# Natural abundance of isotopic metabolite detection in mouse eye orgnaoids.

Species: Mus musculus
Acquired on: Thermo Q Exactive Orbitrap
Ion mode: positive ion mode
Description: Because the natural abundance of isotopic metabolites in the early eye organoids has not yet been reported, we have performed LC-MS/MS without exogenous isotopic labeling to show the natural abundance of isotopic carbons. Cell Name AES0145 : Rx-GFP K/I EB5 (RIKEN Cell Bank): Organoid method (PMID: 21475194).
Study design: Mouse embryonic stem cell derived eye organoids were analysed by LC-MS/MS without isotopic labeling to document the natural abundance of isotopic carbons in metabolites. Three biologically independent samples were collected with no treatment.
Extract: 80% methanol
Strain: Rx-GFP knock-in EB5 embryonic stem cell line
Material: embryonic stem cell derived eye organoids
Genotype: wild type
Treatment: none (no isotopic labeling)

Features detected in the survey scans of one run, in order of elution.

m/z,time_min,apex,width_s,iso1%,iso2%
95.044,10.29,1.8e5,71,-,-
784.040,10.29,1.5e5,18,-,-
709.996,10.29,1.5e5,8,-,-
866.044,10.29,1.5e5,8,-,-
164.067,10.29,1.3e5,31,-,-
150.086,10.29,1.3e5,13,-,-
776.024,10.32,5.3e5,19,-,-
456.025,10.32,4.8e5,13,-,-
858.027,10.32,4.3e5,16,-,-
161.030,10.32,3.9e5,29,-,-
538.028,10.32,2.9e5,15,-,-
299.019,10.32,2.3e5,16,-,-
620.029,10.32,2.3e5,11,-,-
217.017,10.32,2.0e5,18,-,-
309.094,10.32,1.3e5,18,-,-
155.118,10.32,1.1e5,10,-,-
694.022,10.35,7.5e5,21,-,-
187.004,10.35,4.8e5,23,-,-
65.013,10.35,3.1e5,249,-,-
307.994,10.35,2.5e5,16,-,-
179.039,10.35,1.5e5,28,-,-
104.980,10.35,1.4e5,11,-,-
146.025,10.35,1.4e5,18,-,-
222.005,10.35,9.9e4,11,-,-
186.988,10.37,7.8e5,13,-,-
128.070,10.37,5.9e5,16,-,-
128.108,10.37,1.9e5,68,-,-
639.030,10.37,1.8e5,11,-,-
466.024,10.37,1.8e5,8,-,-
702.034,10.37,1.7e5,8,-,-
721.032,10.37,1.2e5,8,-,-
64.022,10.37,1.1e5,11,-,-
311.020,10.40,5.2e5,11,-,-
393.022,10.40,4.5e5,10,-,-
538.044,10.40,3.0e5,28,-,-
475.026,10.40,2.7e5,13,-,-
557.028,10.40,2.3e5,10,-,-
289.038,10.40,2.2e5,8,-,-
475.989,10.40,1.9e5,11,-,-
408.022,10.40,1.7e5,11,-,-
707.024,10.40,1.5e5,6,-,-
164.092,10.40,1.2e5,15,-,-
229.980,10.43,7.4e5,13,-,-
311.983,10.43,5.1e5,15,-,-
383.040,10.43,3.9e5,10,-,-
405.023,10.43,3.3e5,10,-,-
870.027,10.43,3.3e5,15,-,-
393.986,10.43,3.1e5,11,-,-
255.033,10.43,2.6e5,21,-,-
253.999,10.43,2.3e5,29,-,-
360.075,10.43,1.9e5,8,-,-
274.027,10.43,1.6e5,8,-,-
104.988,10.46,5.5e5,10,-,-
361.059,10.46,3.3e5,10,-,-
233.051,10.46,3.2e5,15,-,-
192.020,10.46,2.5e5,10,-,-
569.028,10.46,1.6e5,10,-,-
706.022,10.48,6.2e5,16,-,-
788.025,10.48,4.8e5,15,-,-
326.020,10.48,2.7e5,10,-,-
217.092,10.48,2.3e5,36,-,-
382.057,10.48,2.1e5,11,-,-
94.545,10.48,2.0e5,15,-,-
178.993,10.51,4.9e5,15,-,-
207.014,10.51,4.3e5,19,-,-
200.974,10.51,3.9e5,15,-,-
319.048,10.51,3.1e5,11,-,-
282.977,10.51,3.0e5,16,-,-
364.980,10.51,1.9e5,13,-,-
329.030,10.51,1.9e5,16,-,-
371.020,10.51,1.7e5,15,-,-
557.991,10.51,1.7e5,10,-,-
464.060,10.51,1.7e5,8,-,-
587.039,10.51,1.6e5,18,-,-
189.133,10.51,1.0e5,13,-,-
340.071,10.54,7.8e5,42,-,-
519.052,10.54,6.4e5,23,-,-
601.055,10.54,4.7e5,23,-,-
326.056,10.54,4.5e5,70,-,-
422.074,10.54,4.1e5,42,-,-
505.037,10.54,2.2e5,21,-,-
78.031,10.54,1.6e5,16,-,-
408.059,10.54,1.5e5,44,-,-
289.017,10.54,1.5e5,21,-,-
217.104,10.54,1.2e5,39,-,-
134.997,10.54,1.2e5,24,-,-
104.996,10.56,6.9e5,60,-,-
341.030,10.56,4.6e5,21,-,-
683.056,10.56,2.7e5,33,-,-
765.059,10.56,2.7e5,19,-,-
423.033,10.56,2.6e5,21,-,-
262.027,10.56,2.0e5,21,-,-
446.983,10.56,1.4e5,8,-,-
400.067,10.56,1.4e5,11,-,-
213.022,10.56,1.4e5,16,-,-
165.105,10.56,1.3e5,58,-,-
847.060,10.56,1.2e5,10,-,-
145.134,10.59,3.3e5,13,-,-
318.064,10.59,1.8e5,11,-,-
669.041,10.59,1.3e5,15,-,-
199.145,10.59,1.1e5,10,-,-
139.087,10.59,9.2e4,10,-,-
302.019,10.62,5.4e5,142,-,-
220.016,10.62,3.6e5,117,-,-
359.041,10.62,3.0e5,15,-,-
523.047,10.62,2.2e5,13,-,-
344.030,10.62,2.1e5,23,-,-
445.999,10.65,3.2e5,15,-,-
407.116,10.65,2.2e5,18,-,-
528.002,10.65,2.2e5,15,-,-
132.131,10.65,2.1e5,33,-,-
532.981,10.65,1.4e5,11,-,-
605.049,10.65,1.3e5,11,-,-
576.002,10.65,1.3e5,13,-,-
658.003,10.65,1.3e5,13,-,-
203.131,10.65,1.2e5,39,-,-
157.143,10.65,1.0e5,13,-,-
206.148,10.65,9.9e4,42,-,-
888.038,10.67,5.6e5,18,26,-
329.994,10.67,5.0e5,21,-,-
363.996,10.67,4.5e5,15,-,-
259.028,10.67,3.5e5,15,-,-
260.012,10.67,3.2e5,13,-,-
277.038,10.67,3.2e5,16,-,-
247.991,10.67,3.1e5,21,-,-
411.996,10.67,2.7e5,26,-,-
441.044,10.67,2.5e5,16,-,-
493.999,10.67,2.0e5,18,-,-
610.004,10.67,1.9e5,10,-,-
193.983,10.67,1.6e5,8,-,-
199.108,10.67,1.3e5,15,-,-
64.010,10.67,1.2e5,23,-,-
90.977,10.70,1.9e5,120,-,-
142.133,10.70,1.4e5,15,-,-
104.980,10.70,1.3e5,15,-,-
537.195,10.73,6.1e5,11,-,-
526.101,10.73,4.7e5,24,-,-
627.019,10.73,4.1e5,65,-,-
106.039,10.73,2.7e5,136,-,-
394.042,10.73,1.5e5,31,-,-
152.018,10.73,1.3e5,8,-,-
542.075,10.73,1.2e5,16,-,-
302.074,10.73,1.1e5,10,-,-
188.999,10.75,7.2e5,257,-,-
444.098,10.75,7.1e5,24,-,-
806.036,10.75,5.9e5,23,-,-
133.061,10.75,3.0e5,21,-,-
608.104,10.75,2.8e5,23,-,-
336.985,10.75,2.5e5,68,-,-
690.105,10.75,2.2e5,24,-,-
187.045,10.75,2.2e5,47,-,-
553.168,10.75,1.9e5,15,-,-
460.071,10.75,1.8e5,29,-,-
500.991,10.75,1.7e5,28,-,-
418.988,10.75,1.7e5,67,-,-
337.981,10.75,1.6e5,21,-,-
249.001,10.75,1.5e5,58,-,-
466.024,10.75,1.4e5,44,-,-
464.018,10.75,1.4e5,54,-,-
777.990,10.75,1.4e5,29,-,-
205.146,10.75,1.3e5,23,-,-
75.444,10.75,1.0e5,15,-,-
187.009,10.78,2.1e5,11,-,-
145.152,10.78,1.4e5,89,-,-
216.188,10.78,1.2e5,10,-,-
186.967,10.78,1.1e5,28,-,-
105.005,10.78,1.1e5,29,-,-
113.071,10.78,1.1e5,13,-,-
104.989,10.81,6.6e5,34,-,-
216.063,10.81,5.9e5,21,-,-
186.984,10.81,3.4e5,63,-,-
201.044,10.81,2.6e5,37,-,-
104.985,10.81,2.0e5,28,-,-
268.970,10.81,1.5e5,13,-,-
60.081,10.81,1.5e5,37,-,-
147.016,10.81,9.5e4,28,-,-
763.019,10.83,3.4e5,37,-,-
350.983,10.83,3.4e5,44,-,-
255.986,10.83,3.2e5,71,-,-
873.027,10.83,1.8e5,26,-,-
588.038,10.83,1.6e5,18,-,-
342.029,10.86,5.0e5,21,-,-
424.033,10.86,3.8e5,19,-,-
856.060,10.86,1.6e5,26,-,-
628.956,10.86,1.6e5,28,-,-
884.017,10.86,1.5e5,19,-,-
146.118,10.86,1.5e5,44,-,-
506.036,10.89,2.3e5,24,-,-
802.014,10.92,2.7e5,24,-,-
132.131,10.92,1.8e5,19,-,-
568.490,10.92,1.5e5,15,-,-
78.031,10.92,1.3e5,19,-,-
183.061,10.92,1.2e5,31,-,-
304.025,10.92,1.1e5,32,-,-
528.052,10.94,5.7e5,31,-,-
776.987,10.94,5.6e5,44,-,-
567.989,10.94,4.5e5,23,-,-
610.054,10.94,4.4e5,28,-,-
350.978,10.94,3.9e5,251,-,-
692.056,10.94,3.8e5,26,-,-
145.134,10.94,3.7e5,29,-,-
66.333,10.94,3.3e5,18,-,-
216.014,10.94,3.2e5,28,-,-
411.010,10.94,3.1e5,107,-,-
206.027,10.94,2.7e5,100,-,-
67.248,10.94,2.5e5,255,-,-
774.058,10.94,2.5e5,28,-,-
186.981,10.94,2.4e5,57,-,-
674.032,10.94,2.4e5,11,-,-
268.975,10.94,2.4e5,50,-,-
432.973,10.94,2.3e5,37,-,-
652.051,10.94,2.3e5,11,-,-
649.990,10.94,1.9e5,28,-,-
575.015,10.94,1.8e5,71,-,-
695.988,10.94,1.8e5,31,-,-
66.333,10.94,1.8e5,49,-,-
158.146,10.94,1.7e5,24,-,-
554.942,10.94,1.6e5,21,-,-
670.040,10.94,1.3e5,15,-,-
193.119,10.94,1.3e5,11,-,-
718.946,10.94,1.3e5,24,-,-
322.970,10.94,1.2e5,21,-,-
157.143,10.94,1.0e5,23,-,-
205.155,10.94,1.0e5,13,-,-
247.004,10.97,7.2e5,109,-,-
446.049,10.97,6.9e5,29,14,-
526.988,10.97,5.0e5,28,-,-
709.022,10.97,3.4e5,63,-,-
720.012,10.97,2.6e5,29,-,-
572.965,10.97,1.5e5,28,-,-
436.013,10.97,1.2e5,11,-,-
810.002,10.97,1.1e5,15,-,-
472.997,10.97,9.6e4,11,-,-
110.071,11.00,2.4e5,55,-,-
791.025,11.00,2.1e5,58,-,-
350.972,11.00,1.3e5,31,-,-
785.977,11.00,1.3e5,19,-,-
614.983,11.00,1.1e5,13,-,-
434.984,11.00,1.1e5,15,-,-
187.126,11.00,9.6e4,21,-,-
545.017,11.02,7.8e5,67,17,-
254.983,11.02,7.1e5,254,-,-
269.013,11.02,6.6e5,19,-,-
351.023,11.02,2.5e5,42,-,-
546.955,11.02,2.1e5,18,-,-
382.015,11.02,1.9e5,75,-,-
703.975,11.02,1.5e5,31,-,-
160.107,11.02,1.2e5,41,-,-
142.133,11.02,1.2e5,79,-,-
121.969,11.02,1.1e5,18,-,-
87.749,11.02,1.1e5,32,-,-
104.988,11.05,8.0e5,18,-,-
137.029,11.05,2.9e5,259,-,-
638.009,11.05,2.5e5,34,-,-
575.975,11.05,2.0e5,19,-,-
690.991,11.05,1.7e5,21,-,-
772.994,11.05,1.5e5,13,-,-
534.975,11.05,1.5e5,10,-,-
104.980,11.05,1.4e5,11,-,-
197.128,11.05,1.3e5,84,-,-
229.025,11.05,1.3e5,44,-,-
260.928,11.05,1.2e5,11,-,-
137.107,11.05,1.2e5,26,-,-
731.993,11.08,1.7e5,16,-,-
146.025,11.08,1.6e5,15,-,-
240.033,11.08,1.3e5,36,-,-
148.088,11.08,1.3e5,26,-,-
104.996,11.10,8.0e5,21,-,-
608.989,11.10,2.7e5,29,-,-
493.012,11.10,2.4e5,102,-,-
215.168,11.10,1.7e5,120,-,-
170.081,11.10,1.4e5,24,-,-
179.062,11.10,1.2e5,31,-,-
182.081,11.13,6.2e5,10,-,-
226.045,11.13,6.0e5,11,-,-
187.004,11.13,5.4e5,31,-,-
634.959,11.13,1.4e5,21,-,-
155.118,11.13,1.4e5,55,-,-
134.106,11.13,1.2e5,26,-,-
267.108,11.13,1.2e5,19,-,-
126.055,11.13,1.1e5,13,-,-
102.093,11.13,1.1e5,15,-,-
585.972,11.16,3.6e5,24,42,-
132.131,11.19,2.9e5,36,-,-
201.168,11.19,2.0e5,29,-,-
115.105,11.19,1.5e5,13,-,-
142.124,11.19,1.4e5,21,-,-
203.148,11.19,1.4e5,157,-,-
237.172,11.19,1.2e5,21,-,-
124.087,11.19,1.1e5,8,-,-
143.136,11.19,1.0e5,16,-,-
157.115,11.19,1.0e5,27,-,-
112.050,11.19,9.4e4,27,-,-
132.084,11.21,1.1e5,16,-,-
820.942,11.24,6.4e5,23,21,-
590.909,11.24,3.1e5,19,-,-
276.934,11.24,2.7e5,15,-,-
880.869,11.24,2.2e5,8,-,-
358.936,11.24,1.9e5,15,-,-
440.939,11.24,1.6e5,13,-,-
159.168,11.24,1.4e5,82,-,-
199.145,11.24,1.3e5,26,-,-
130.124,11.24,1.2e5,11,-,-
615.934,11.24,1.1e5,13,-,-
426.903,11.27,5.2e5,18,-,-
508.906,11.27,4.1e5,19,-,-
634.862,11.27,3.6e5,13,-,-
716.864,11.27,2.8e5,11,-,-
754.911,11.27,2.6e5,18,-,-
322.825,11.27,2.3e5,13,-,-
146.014,11.27,2.3e5,68,-,-
544.971,11.27,1.9e5,19,-,-
300.843,11.27,1.8e5,11,-,-
308.847,11.27,1.7e5,8,-,-
166.924,11.27,1.6e5,15,-,-
182.892,11.27,1.5e5,15,-,-
576.913,11.27,1.4e5,13,-,-
494.911,11.27,1.3e5,19,-,-
423.974,11.27,1.2e5,8,-,-
697.936,11.27,1.0e5,8,-,-
158.912,11.29,6.9e5,15,-,-
286.915,11.29,6.3e5,18,-,-
470.857,11.29,6.1e5,13,-,-
287.950,11.29,5.1e5,18,-,-
672.911,11.29,4.5e5,15,-,-
144.934,11.29,4.4e5,16,-,-
552.860,11.29,4.2e5,13,-,-
224.991,11.29,3.4e5,16,-,-
798.866,11.29,2.5e5,10,-,-
185.961,11.29,2.2e5,15,-,-
325.896,11.29,1.8e5,10,-,-
836.914,11.29,1.8e5,21,-,-
486.831,11.29,1.5e5,8,-,-
165.920,11.29,1.4e5,13,-,-
94.545,11.29,1.3e5,18,-,-
404.828,11.29,1.3e5,8,-,-
319.990,11.29,1.3e5,15,-,-
286.865,11.29,1.3e5,6,-,-
568.832,11.29,1.0e5,8,-,-
160.125,11.29,9.3e4,13,-,-
215.223,11.32,3.3e5,42,-,-
341.971,11.32,1.7e5,13,-,-
166.051,11.32,1.6e5,42,-,-
164.913,11.32,1.5e5,13,-,-
115.050,11.32,1.1e5,11,-,-
196.868,11.32,1.1e5,10,-,-
188.175,11.32,8.7e4,10,-,-
187.004,11.35,5.4e5,23,-,-
64.018,11.35,4.2e5,24,-,-
368.918,11.37,3.9e5,18,-,-
626.973,11.37,3.0e5,19,-,-
708.076,11.37,1.3e5,10,-,-
638.951,11.37,1.2e5,13,-,-
450.921,11.40,2.4e5,18,-,-
667.973,11.40,1.9e5,23,-,-
658.915,11.40,1.7e5,15,-,-
145.134,11.43,3.5e5,121,-,-
112.896,11.43,2.7e5,6,-,-
132.098,11.43,1.5e5,11,-,-
218.009,11.43,1.4e5,36,-,-
686.095,11.43,1.2e5,10,-,-
124.087,11.43,1.1e5,18,-,-
147.084,11.43,1.0e5,16,-,-
96.922,11.46,4.3e5,8,-,-
82.945,11.46,1.9e5,39,-,-
708.974,11.46,1.8e5,24,-,-
199.107,11.46,1.8e5,95,-,-
102.093,11.46,1.4e5,39,-,-
500.991,11.46,1.3e5,57,-,-
189.133,11.46,1.2e5,37,-,-
164.092,11.46,1.2e5,32,-,-
141.102,11.46,1.1e5,42,-,-
203.130,11.48,1.3e5,115,-,-
179.139,11.48,1.2e5,36,-,-
85.048,11.48,1.2e5,40,-,-
115.063,11.48,1.1e5,16,-,-
279.093,11.48,1.0e5,50,-,-
224.185,11.51,2.1e5,39,-,-
384.021,11.51,2.0e5,31,-,-
132.107,11.51,1.5e5,24,-,-
126.055,11.51,1.3e5,103,-,-
128.108,11.54,1.5e5,66,-,-
194.129,11.54,9.1e4,15,-,-
350.983,11.56,3.7e5,76,-,-
490.962,11.56,1.5e5,53,-,-
350.972,11.56,1.5e5,48,-,-
186.966,11.56,1.3e5,21,-,-
240.033,11.56,1.2e5,15,-,-
213.123,11.56,1.1e5,48,-,-
884.016,11.56,1.0e5,19,-,-
149.992,11.56,9.7e4,18,-,-
230.120,11.56,9.6e4,18,-,-
776.987,11.59,6.9e5,86,-,-
858.990,11.59,5.0e5,77,27,-
66.333,11.59,3.1e5,13,-,-
813.995,11.59,2.0e5,10,-,-
81.988,11.59,1.8e5,103,-,-
132.131,11.59,1.7e5,15,-,-
186.978,11.59,1.5e5,16,-,-
105.004,11.59,1.5e5,24,-,-
